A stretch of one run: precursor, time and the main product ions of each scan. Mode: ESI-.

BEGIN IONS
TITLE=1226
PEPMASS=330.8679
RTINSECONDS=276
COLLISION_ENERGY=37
86.0268 100
126.9053 999
127.9800 98
132.0845 103
151.1169 102
194.8940 196
292.3473 115
END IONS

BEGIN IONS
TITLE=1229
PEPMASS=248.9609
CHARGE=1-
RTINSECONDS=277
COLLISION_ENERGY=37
55.3059 79
56.5635 77
57.8210 77
59.6698 73
71.2578 196
71.2618 223
85.8972 83
112.9859 999
113.9895 799
END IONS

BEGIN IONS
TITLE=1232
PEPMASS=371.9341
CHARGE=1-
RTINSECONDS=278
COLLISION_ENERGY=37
97.3899 42
126.9053 999
END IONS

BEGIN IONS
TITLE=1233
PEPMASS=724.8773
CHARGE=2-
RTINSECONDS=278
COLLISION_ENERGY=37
112.9859 999
180.9735 180
248.9611 582
316.9491 452
384.9378 132
END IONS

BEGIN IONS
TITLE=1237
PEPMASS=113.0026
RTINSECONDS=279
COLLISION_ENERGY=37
68.4949 421
68.9958 774
72.4252 557
83.9299 553
84.9911 999
94.3156 504
96.1711 458
END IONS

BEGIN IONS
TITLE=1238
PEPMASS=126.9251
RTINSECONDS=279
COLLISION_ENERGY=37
126.9053 999
127.0518 6
END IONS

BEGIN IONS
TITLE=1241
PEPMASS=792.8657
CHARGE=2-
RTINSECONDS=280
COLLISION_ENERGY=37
112.9860 999
180.9737 147
248.9611 553
316.9494 326
384.9366 125
END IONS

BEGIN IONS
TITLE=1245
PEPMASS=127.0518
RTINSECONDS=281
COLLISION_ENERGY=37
126.9053 999
127.0497 6
END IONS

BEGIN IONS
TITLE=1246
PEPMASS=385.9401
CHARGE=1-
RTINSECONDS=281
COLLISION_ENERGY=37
60.0031 72
81.0093 70
112.9858 999
113.9892 388
147.8174 62
276.1279 71
339.1036 79
END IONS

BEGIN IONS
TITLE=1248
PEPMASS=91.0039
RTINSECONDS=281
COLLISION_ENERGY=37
55.0590 859
67.9005 794
73.0943 999
75.9030 705
END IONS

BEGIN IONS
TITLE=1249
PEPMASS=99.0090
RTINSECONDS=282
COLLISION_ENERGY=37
82.9543 999
END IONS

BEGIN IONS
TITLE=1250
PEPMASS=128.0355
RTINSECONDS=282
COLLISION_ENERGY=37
52.9041 908
74.7355 999
96.2122 846
END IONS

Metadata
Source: Mus musculus
Instrument: Thermo Q Exactive Plus Orbitrap
Sample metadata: genotype: wild type; material: primary hepatocytes; treatment: 5 mM glutamine resupply after glutamine-free medium; time: 60 min after glutamine; chromatography: Other; HILICpak VT50 2D column (150 mm x 2.0 mm, 5 µm particle size, Shodex, Japan)
Project: GLS2KO vs WT mouse hepatocytes
